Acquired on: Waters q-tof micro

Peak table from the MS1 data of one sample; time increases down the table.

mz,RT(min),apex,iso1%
905.827,8.25,5.8e2,-
217.103,8.25,5.3e2,-
339.340,8.26,7.2e2,-
129.055,8.26,6.6e2,-
685.431,8.26,1.0e3,-
943.855,8.26,7.6e2,-
879.824,8.26,6.5e2,-
304.298,8.26,5.4e2,-
430.919,8.26,7.5e2,-
707.489,8.26,7.1e2,-
944.846,8.26,5.6e2,-
133.086,8.27,1.1e3,-
512.413,8.27,6.8e2,-
928.829,8.27,5.2e2,-
369.352,8.28,1.0e3,-
240.234,8.28,7.6e2,-
707.517,8.28,6.7e2,-
135.087,8.28,5.2e2,-
512.426,8.28,6.5e2,-
128.954,8.28,6.5e2,-
239.149,8.30,1.3e3,-
701.408,8.30,1.2e3,-
872.716,8.30,8.8e2,-
198.956,8.30,6.4e2,-
482.390,8.30,5.9e2,-
468.390,8.30,5.8e2,-
498.901,8.30,5.2e2,-
194.887,8.31,6.6e2,-
723.521,8.31,5.9e2,-
665.456,8.31,5.9e2,-
882.751,8.31,5.8e2,-
173.079,8.31,5.6e2,-
326.375,8.31,9.6e2,-
709.511,8.31,8.3e2,-
192.888,8.31,7.1e2,-
876.788,8.31,6.6e2,-
702.410,8.31,6.4e2,-
844.742,8.31,5.3e2,-
838.811,8.32,5.1e2,-
185.117,8.32,5.1e2,-
362.932,8.32,9.0e2,-
526.430,8.32,7.8e2,-
220.933,8.32,7.6e2,-
430.912,8.32,7.2e2,-
217.106,8.32,6.3e2,-
393.292,8.32,6.1e2,-
242.922,8.32,5.2e2,-
279.098,8.32,5.1e2,-
686.451,8.32,4.6e2,-
839.798,8.33,8.6e2,35
886.736,8.33,7.6e2,-
975.774,8.33,6.3e2,-
861.721,8.33,6.1e2,-
496.423,8.33,5.0e2,-
912.742,8.33,4.6e2,-
707.481,8.33,7.7e2,-
241.004,8.33,6.5e2,-
911.755,8.33,6.2e2,-
723.510,8.33,6.1e2,-
135.082,8.33,5.8e2,-
570.462,8.34,1.1e3,-
864.804,8.34,9.1e2,-
556.447,8.34,6.6e2,-
540.444,8.34,4.6e2,-
279.092,8.34,5.8e2,-
701.398,8.34,8.2e2,-
845.700,8.34,7.0e2,-
102.137,8.34,4.9e2,-
393.300,8.35,8.8e2,-
219.176,8.35,7.2e2,-
133.085,8.35,8.6e2,-
430.909,8.35,7.0e2,-
267.968,8.35,1.0e3,-
304.298,8.35,6.9e2,-
891.821,8.35,6.8e2,-
240.230,8.35,6.3e2,-
885.729,8.36,1.3e3,-
865.806,8.36,9.2e2,51
226.181,8.36,6.0e2,-
178.159,8.36,5.9e2,-
896.777,8.36,5.9e2,-
882.768,8.36,4.6e2,-
339.346,8.36,8.0e2,-
911.743,8.36,7.5e2,-
413.267,8.36,6.5e2,-
570.447,8.36,4.5e2,-
895.788,8.36,5.7e2,-
167.154,8.36,5.7e2,-
887.743,8.36,4.8e2,-
165.020,8.36,4.7e2,-
130.969,8.36,4.7e2,-
111.095,8.37,4.8e2,-
686.437,8.37,6.1e2,-
701.431,8.37,5.8e2,-
362.931,8.38,8.8e2,-
870.761,8.38,7.3e2,-
852.801,8.38,4.9e2,-
839.787,8.38,1.1e3,34
895.767,8.38,7.0e2,-
217.103,8.38,4.7e2,-
